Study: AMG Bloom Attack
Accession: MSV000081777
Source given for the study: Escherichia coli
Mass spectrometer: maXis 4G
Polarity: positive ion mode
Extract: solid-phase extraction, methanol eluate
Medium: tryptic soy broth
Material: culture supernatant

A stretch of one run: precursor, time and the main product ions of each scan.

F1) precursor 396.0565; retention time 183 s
84.038:6 86.055:7 116.015:6 121.004:5 154.011:23 157.013:7 166.992:9 168.000:12 183.006:9 184.006:5 184.998:6 185.020:26 186.023:10 194.028:8 195.001:16 197.017:8 212.018:100 213.021:23 222.983:9 223.037:12 223.989:5 229.046:79 230.050:6 244.012:5 280.044:5 325.049:15 353.030:47 394.052:16

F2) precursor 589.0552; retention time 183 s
86.055:13 116.015:6 120.024:8 129.008:5 148.040:6 150.980:30 151.962:14 156.005:6 162.972:11 176.025:5 183.064:5 183.989:36 184.991:6 215.038:12 219.008:30 229.046:35 230.004:18 236.028:55 237.009:8 237.033:9 244.999:15 264.008:24 318.994:6 326.053:100 327.055:19 345.017:6 346.970:7 474.515:5

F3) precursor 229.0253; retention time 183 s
80.014:2 84.006:2 86.057:4 93.981:2 106.026:2 107.994:43 108.996:2 112.965:2 119.982:2 122.024:2 128.003:2 136.982:2 138.008:2 141.039:2 146.042:2 148.005:86 149.011:7 149.061:2 154.984:2 181.010:12 181.993:3 182.010:2 188.013:2 189.008:2 200.015:3 200.041:2 211.009:7 229.025:100

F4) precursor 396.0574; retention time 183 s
84.040:7 86.055:10 106.999:4 116.016:10 126.033:13 154.012:20 166.007:5 168.995:8 183.059:7 185.021:27 193.993:5 194.998:20 212.019:89 213.021:7 222.977:11 223.042:6 229.009:8 229.047:100 230.052:11 244.006:8 278.994:8 280.048:6 283.988:5 325.049:26 326.051:7 353.030:39 354.029:15 394.047:6

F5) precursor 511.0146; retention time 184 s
86.055:17 115.000:6 116.015:11 120.025:7 130.003:59 131.005:7 155.007:6 156.006:6 157.988:8 171.066:7 199.049:6 213.023:8 217.032:9 227.010:83 228.012:17 228.988:10 229.048:32 244.999:36 246.999:9 254.992:100 255.998:19 282.974:62 283.974:9 318.970:6 342.019:9 379.986:8 509.003:6 509.080:8

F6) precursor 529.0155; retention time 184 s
86.054:9 87.057:4 112.030:5 116.017:12 120.023:6 127.026:5 128.031:7 130.004:27 155.008:9 157.991:5 183.058:6 194.030:5 209.014:4 215.039:7 227.009:73 228.012:10 229.046:100 230.050:16 241.990:4 245.011:4 254.993:74 255.991:14 258.042:4 267.007:4 282.973:38 283.974:5 338.038:5 379.977:16

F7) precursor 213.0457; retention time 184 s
86.018:2 86.055:2 97.019:2 99.013:1 100.015:1 109.019:1 110.040:1 114.037:1 115.033:2 119.972:2 122.027:3 126.039:1 127.028:1 138.984:2 139.058:2 154.009:1 155.080:2 165.990:2 166.044:1 167.875:2 185.076:2 195.049:3 213.046:100

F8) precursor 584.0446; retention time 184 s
86.054:19 114.037:14 116.015:37 120.024:20 145.966:41 163.968:68 183.063:49 204.999:10 211.044:88 217.036:16 219.009:14 229.048:51 230.005:35 231.014:100 232.023:12 244.014:12 245.003:17 258.996:42 263.011:13 264.019:10 326.053:67 327.055:20 344.019:19 356.003:61 360.022:57 361.030:15 469.027:16 584.048:11

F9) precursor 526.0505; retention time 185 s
86.056:24 116.015:11 120.023:25 127.028:9 129.999:27 137.989:10 148.006:10 155.008:22 159.015:9 211.040:10 215.041:16 227.010:44 228.011:9 229.006:8 229.048:100 230.052:16 234.999:13 244.019:16 254.993:41 270.016:8 282.974:45 297.007:16 320.092:10 320.984:12 365.012:8 365.050:23 379.991:9 398.032:9

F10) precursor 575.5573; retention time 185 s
86.056:24 98.050:31 110.018:24 116.015:38 120.024:67 125.996:24 141.034:17 155.010:19 183.065:20 194.034:17 197.071:37 199.020:23 215.038:36 217.031:35 222.998:18 223.054:19 225.051:24 226.995:34 229.046:88 230.005:44 244.010:31 245.014:35 247.034:24 289.016:30 341.029:19 344.018:100 455.050:38 475.021:23

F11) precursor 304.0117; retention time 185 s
86.056:10 105.019:6 114.999:4 119.017:11 130.000:5 132.021:8 147.024:6 156.005:6 158.038:5 170.985:11 171.923:5 171.993:4 174.011:5 183.983:4 185.991:4 188.053:21 192.010:4 229.972:100 230.975:18 234.037:23 235.038:5 240.024:5 258.023:15 260.054:9 276.030:4 286.007:38 287.006:7 304.009:39

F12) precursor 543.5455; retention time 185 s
84.003:8 86.056:16 115.994:10 116.016:100 117.019:17 120.000:19 120.018:10 148.007:8 200.048:7 207.020:7 208.011:9 215.041:8 228.027:7 229.047:48 230.007:13 230.045:11 233.029:22 244.988:11 245.011:8 254.990:10 255.991:8 261.016:10 280.043:7 283.992:8 326.058:8 337.010:7 342.019:9 532.998:11

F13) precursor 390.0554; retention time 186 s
86.056:8 91.011:3 105.021:5 114.999:4 117.013:5 118.008:5 119.015:2 120.024:29 121.024:2 129.008:2 130.002:7 131.009:4 132.019:51 133.021:4 143.018:3 144.014:3 159.028:4 188.055:89 189.058:11 217.069:2 231.041:6 245.050:26 246.053:4 273.031:37 274.034:6 277.025:100 278.027:15 390.056:59

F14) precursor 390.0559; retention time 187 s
91.010:6 98.049:2 105.019:6 114.998:2 116.016:2 117.005:6 118.011:5 120.024:25 130.004:10 131.022:4 132.018:41 134.036:3 143.017:5 144.014:4 146.029:3 159.026:3 188.055:96 189.054:9 217.065:3 231.041:3 245.051:20 246.054:3 273.032:34 274.034:5 277.024:100 278.029:9 362.087:2 390.055:64

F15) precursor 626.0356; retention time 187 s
86.055:2 116.016:19 159.975:12 177.977:60 178.979:6 183.063:38 184.065:5 187.957:13 205.959:52 206.961:5 211.045:59 212.047:7 216.970:2 229.047:9 255.001:2 273.006:100 274.009:16 275.012:2 300.988:54 301.990:8 326.055:80 327.058:14 397.996:64 398.998:14 483.044:4 511.026:14 512.028:5 626.034:2

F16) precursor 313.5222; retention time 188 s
86.055:14 87.059:2 105.019:2 116.016:80 117.019:2 122.036:2 131.993:4 132.975:2 159.977:15 177.978:89 178.982:10 183.062:9 184.067:1 184.989:2 186.010:3 187.957:9 194.030:1 204.975:5 205.960:55 206.963:5 216.968:4 230.979:3 255.004:5 273.007:100 274.010:11 275.004:1 300.989:46 301.992:8

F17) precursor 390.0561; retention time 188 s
86.057:10 91.013:4 103.006:5 105.017:6 115.000:5 117.016:5 119.018:5 120.024:25 130.002:7 132.018:20 144.014:5 159.022:5 188.057:91 189.057:11 205.006:4 210.011:4 217.070:4 231.040:6 245.050:19 255.040:5 256.976:5 273.031:39 277.025:100 278.028:14 291.031:4 293.980:4 348.290:4 390.057:54

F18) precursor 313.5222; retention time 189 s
86.056:18 105.020:1 116.016:70 117.017:3 131.993:5 132.976:2 159.977:13 160.976:3 166.979:1 177.977:67 178.981:10 183.060:7 184.064:1 186.012:5 186.974:2 187.959:6 204.976:6 205.959:56 206.961:8 211.044:3 216.970:4 230.977:4 255.006:5 273.007:100 274.008:13 275.013:3 300.989:55 301.990:8

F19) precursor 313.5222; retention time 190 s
86.056:19 116.016:73 117.019:3 122.040:3 131.994:5 145.992:2 159.974:8 160.981:2 177.977:67 178.982:5 183.063:11 184.992:2 187.957:8 188.955:3 204.977:7 205.960:40 206.957:5 216.970:4 230.982:7 242.016:2 255.013:3 273.007:100 273.979:4 274.012:9 277.002:2 277.090:2 300.989:50 301.992:8

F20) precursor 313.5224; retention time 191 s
86.054:20 105.019:7 107.041:4 115.979:6 116.016:100 117.018:14 120.027:8 131.993:8 159.977:13 177.954:10 177.979:100 178.981:11 183.066:4 187.956:9 199.083:4 200.074:10 205.962:48 216.966:5 222.936:4 237.995:4 259.004:6 267.970:4 273.008:92 274.013:15 277.090:4 300.988:65 301.989:7 303.983:4

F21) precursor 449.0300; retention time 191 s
86.057:5 116.020:9 120.024:6 122.998:8 137.007:5 169.056:7 179.034:78 180.043:8 187.988:5 207.016:4 207.051:5 215.040:100 216.044:15 229.051:9 234.998:51 235.034:13 236.005:7 236.029:4 237.012:5 255.055:4 298.018:4 299.972:6 313.006:4 332.000:7 403.042:11 404.050:4 447.052:6 449.033:9

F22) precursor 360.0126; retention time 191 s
102.991:31 155.000:17 156.009:24 166.996:9 168.001:16 169.012:5 170.016:8 179.996:8 181.005:6 182.011:9 184.999:5 197.997:8 213.986:6 224.040:5 254.035:13 258.031:17 270.025:56 271.027:8 282.019:43 283.018:9 296.025:16 300.020:62 301.023:18 314.029:14 324.015:9 342.012:10 358.009:16 360.012:100

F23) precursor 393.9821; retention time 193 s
86.056:20 102.991:44 106.998:16 120.027:16 130.005:14 155.000:19 156.006:36 168.002:53 179.997:13 184.996:15 195.981:13 207.017:11 247.026:13 258.009:16 288.002:19 291.996:39 303.992:83 304.993:24 315.988:58 316.988:11 329.996:16 331.974:11 333.988:100 334.995:14 347.994:20 375.978:21 392.058:28 393.984:96

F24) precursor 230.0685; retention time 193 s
85.020:1 86.056:57 87.060:2 99.035:14 112.982:1 115.951:1 117.999:1 131.894:1 132.040:100 133.046:7 173.005:1 181.009:3 182.017:2 184.019:1 184.048:3 184.087:4 185.041:2 185.084:2 205.970:1 212.006:1 230.068:5

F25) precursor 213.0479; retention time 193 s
79.019:3 83.047:2 86.056:10 98.012:3 100.027:3 108.996:3 128.925:2 139.987:3 143.928:3 143.948:2 149.890:2 155.008:6 155.043:3 156.079:2 160.995:3 166.013:6 174.988:3 179.996:3 184.062:2 187.027:3 209.890:2 209.967:2 213.047:100

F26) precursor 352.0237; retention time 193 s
78.005:1 84.004:2 86.055:2 96.031:2 116.016:2 118.035:2 120.026:1 122.999:10 125.052:1 137.043:2 149.001:2 150.018:2 164.983:1 165.028:1 167.038:2 172.033:1 179.035:62 180.035:3 207.010:1 209.981:1 234.999:100 235.967:2 236.003:9 255.948:2 278.067:2 308.982:1 350.044:3 352.024:35

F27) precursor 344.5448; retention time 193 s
101.025:6 116.017:5 120.009:5 120.025:6 129.990:10 136.969:5 137.023:4 138.016:5 147.011:12 152.070:9 153.031:23 157.010:5 184.013:5 193.078:9 199.969:4 202.952:5 206.006:7 209.050:13 221.063:32 222.070:7 223.076:6 226.995:7 229.050:11 234.041:10 244.016:14 249.046:100 250.048:7 298.019:8

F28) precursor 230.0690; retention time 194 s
85.025:3 86.056:57 87.058:11 98.016:2 99.036:4 100.038:3 105.017:2 116.022:3 125.009:3 128.055:3 132.041:100 133.043:7 145.009:2 148.010:2 151.004:2 171.018:3 173.996:2 181.014:20 182.024:4 183.022:2 184.087:11 184.946:2 185.090:2 205.918:2 211.012:2 212.003:5 212.068:3 220.946:2

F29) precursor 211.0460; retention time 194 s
86.055:15 87.061:2 98.013:4 99.015:2 114.034:5 121.023:2 138.063:5 139.969:2 140.003:2 148.006:2 149.983:2 151.020:5 155.016:2 155.082:5 155.995:2 156.068:2 162.018:2 167.083:2 167.971:2 183.063:5 184.060:1 185.075:3 188.989:3 192.075:4 195.045:2 211.046:100

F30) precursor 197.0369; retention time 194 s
85.011:4 98.016:4 100.027:3 109.037:3 124.059:6 125.056:4 126.973:4 137.992:3 141.074:4 150.011:3 152.996:3 154.003:13 154.035:3 168.910:2 169.055:19 169.806:3 170.055:4 197.035:100

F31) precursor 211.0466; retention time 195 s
84.040:2 86.056:15 87.061:2 98.012:4 98.049:2 99.034:2 104.001:2 114.036:5 115.044:1 127.028:1 138.057:3 150.983:2 152.975:2 153.006:2 153.033:2 154.000:3 154.055:1 159.987:2 165.083:2 166.051:2 169.009:2 183.057:3 189.975:1 192.012:1 192.983:2 193.016:2 200.980:2 211.047:100

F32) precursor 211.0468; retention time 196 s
84.040:4 86.057:23 87.059:3 95.027:3 95.041:4 98.015:20 99.038:3 114.028:3 114.048:2 129.016:3 139.028:3 141.039:3 146.011:4 155.079:3 166.043:3 168.059:2 168.993:3 175.076:3 183.024:2 183.060:2 185.004:2 185.070:3 186.986:3 192.029:2 195.024:3 201.975:4 211.046:100

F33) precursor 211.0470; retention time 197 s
80.010:2 85.965:2 86.056:17 91.011:2 92.007:2 98.014:4 114.037:7 124.050:2 138.063:4 139.058:2 147.874:2 153.002:2 154.001:1 164.980:3 165.032:2 168.001:4 168.057:2 170.110:3 175.182:3 177.964:4 183.023:3 183.053:4 184.062:3 189.006:4 195.030:2 196.976:2 211.047:100

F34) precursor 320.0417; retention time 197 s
74.990:14 102.009:7 103.001:4 116.015:29 119.004:5 119.991:5 120.028:4 148.957:4 165.977:100 166.977:7 180.094:15 191.990:21 192.991:4 201.966:6 210.090:14 219.974:20 256.073:93 256.135:4 257.071:13 272.044:5 286.986:8 287.017:22 288.031:5 302.039:4 315.001:26 318.006:4 318.074:4 320.040:5

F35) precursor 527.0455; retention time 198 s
86.056:4 116.022:3 120.024:7 127.028:7 144.996:4 166.012:9 171.994:15 184.963:3 184.981:3 197.041:4 199.979:100 200.979:9 201.982:7 205.962:5 206.961:3 229.049:53 230.053:8 243.035:4 244.019:4 264.044:4 271.018:43 272.020:8 273.007:3 299.003:37 300.006:5 425.010:4 426.032:4 525.069:3

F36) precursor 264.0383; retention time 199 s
84.005:2 87.050:2 99.036:9 103.005:5 107.003:3 118.995:3 119.017:2 120.025:100 121.026:8 126.977:2 130.987:4 143.012:3 148.986:3 152.057:3 164.968:3 166.010:63 167.013:6 194.031:3 207.026:2 211.987:3 215.122:3 216.919:2 220.945:2 227.986:2 240.991:3 252.726:3 252.995:4 256.001:3

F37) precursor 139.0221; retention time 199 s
95.042:3 109.024:9 114.035:5 121.018:38 121.043:11 139.023:100

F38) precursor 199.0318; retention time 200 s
84.007:2 91.010:1 96.001:2 107.037:1 115.960:1 115.999:1 121.002:1 121.021:7 126.986:1 128.005:2 129.008:2 133.996:1 139.022:4 139.074:1 145.011:1 152.038:4 153.040:2 155.037:1 158.027:1 166.995:1 174.962:1 181.033:1 182.031:1 183.011:2 184.019:2 185.017:1 197.019:3 199.032:100

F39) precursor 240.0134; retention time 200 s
82.998:2 84.006:5 91.019:3 95.040:4 95.998:9 96.035:3 98.015:3 110.008:4 114.001:3 118.010:3 125.997:2 135.022:2 141.030:2 152.005:3 152.036:23 161.021:1 183.055:3 188.956:1 194.995:2 197.938:2 198.021:100 199.024:14 206.005:2 213.054:2 238.025:5

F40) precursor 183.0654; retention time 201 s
80.013:55 83.046:14 90.905:12 93.001:12 94.023:74 98.926:10 109.059:10 110.019:17 111.064:17 112.963:14 113.909:10 125.999:16 129.002:17 132.907:14 136.019:14 136.051:100 139.005:15 140.007:12 140.042:11 140.894:16 145.993:10 154.067:14 159.896:8 161.936:14 163.988:12 165.025:16 177.901:8 180.045:19

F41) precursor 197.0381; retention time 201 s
85.043:1 91.014:4 100.032:4 101.029:1 121.019:5 123.025:3 124.012:2 124.058:3 127.999:1 129.043:1 132.964:1 136.983:1 139.026:3 143.009:1 143.998:2 151.985:2 152.037:3 152.963:2 152.996:3 154.001:4 154.051:1 160.948:2 169.055:6 173.001:2 178.027:1 180.019:2 183.009:2 197.039:100

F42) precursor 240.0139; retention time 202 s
81.984:14 84.007:22 87.052:11 95.979:10 96.000:21 108.958:15 110.004:12 112.021:9 119.030:12 123.053:12 126.002:17 126.998:10 138.972:13 141.988:13 152.022:9 152.039:23 170.023:10 175.990:13 180.021:10 180.949:12 180.989:16 198.020:100 198.948:11 199.021:21 211.049:9 213.889:11 224.845:11 225.028:19

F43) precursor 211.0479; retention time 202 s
84.923:2 86.058:11 87.003:2 96.034:2 97.999:1 98.016:9 112.984:1 114.036:2 138.063:3 141.038:1 143.934:1 145.965:2 149.873:1 153.999:4 155.081:4 156.083:1 161.941:2 165.004:1 166.983:2 167.081:2 169.002:2 170.006:2 183.066:6 184.974:1 190.970:2 192.991:5 193.057:2 211.049:100

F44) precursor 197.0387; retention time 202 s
85.003:3 91.012:2 97.021:3 98.013:2 100.033:3 101.029:3 105.019:3 109.005:3 111.007:3 116.899:2 121.025:3 121.049:3 122.983:2 124.047:2 127.028:3 137.008:4 139.023:6 153.004:3 154.003:7 155.007:3 163.997:2 169.056:13 173.968:3 174.895:2 180.023:3 181.961:2 190.873:2 197.037:100

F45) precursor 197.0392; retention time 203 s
80.999:1 83.017:1 95.035:2 96.000:1 97.061:2 98.015:11 99.992:2 100.032:4 104.138:2 124.057:6 126.077:2 137.081:1 139.008:1 139.021:2 140.008:2 141.040:1 153.996:5 162.987:2 169.056:11 170.062:1 171.075:2 179.982:2 180.024:2 181.035:2 182.029:2 183.978:2 188.921:2 197.039:100

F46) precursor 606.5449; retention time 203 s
86.057:11 120.027:9 127.031:6 136.013:55 137.018:7 154.052:18 155.011:18 182.034:8 183.067:7 199.019:10 212.987:7 217.037:10 230.009:100 231.013:9 245.020:14 252.020:5 253.073:6 281.056:8 337.069:16 342.029:8 344.026:31 345.025:10 365.050:28 368.050:7 472.033:5 583.058:19 584.058:12 594.053:16

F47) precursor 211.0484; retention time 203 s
86.057:13 98.016:2 114.038:3 127.034:2 138.067:4 139.061:4 142.033:2 147.923:2 147.962:1 150.000:2 153.979:1 154.006:9 155.005:2 155.085:2 155.883:2 166.989:2 167.078:3 168.995:9 169.996:2 180.985:2 183.006:2 183.069:9 185.035:2 185.080:2 192.993:3 193.995:2 194.944:2 211.048:100

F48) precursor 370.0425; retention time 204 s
86.057:20 131.996:4 132.041:5 144.017:3 157.017:3 159.979:8 177.979:59 178.982:9 183.068:15 184.072:4 187.960:6 204.981:6 205.961:39 206.966:9 210.997:4 211.049:9 212.048:3 216.974:3 229.052:85 230.053:11 230.982:3 231.056:3 242.038:6 273.012:100 274.012:25 275.020:3 300.994:92 301.992:14

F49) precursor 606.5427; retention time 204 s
86.057:10 116.019:13 120.025:18 125.999:8 127.027:8 136.013:68 154.054:16 155.011:20 182.036:8 183.065:17 195.025:7 212.990:7 217.033:22 226.998:11 229.050:7 230.008:100 231.011:19 240.066:7 245.018:16 252.020:8 337.072:21 342.024:7 344.026:28 365.052:22 366.047:10 583.059:18 584.069:9 594.056:7

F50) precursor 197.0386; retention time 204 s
95.009:5 98.015:16 99.012:3 99.942:4 100.028:7 103.006:5 108.015:3 113.023:4 120.025:3 121.009:6 123.035:4 128.996:4 132.952:4 135.007:4 140.011:6 153.954:4 154.000:5 155.011:4 163.066:5 163.107:3 169.054:6 180.990:2 182.015:3 183.001:4 185.016:5 195.062:4 197.038:100

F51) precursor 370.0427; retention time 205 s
86.057:11 131.994:2 158.013:2 159.978:8 177.980:43 178.983:3 183.066:17 184.067:3 186.013:5 187.961:9 204.978:2 205.962:39 206.966:5 211.043:4 216.975:2 229.052:81 230.054:11 241.040:4 242.028:4 255.009:3 256.022:2 273.011:100 274.014:12 275.015:3 300.993:89 301.993:15 302.998:2 368.100:2
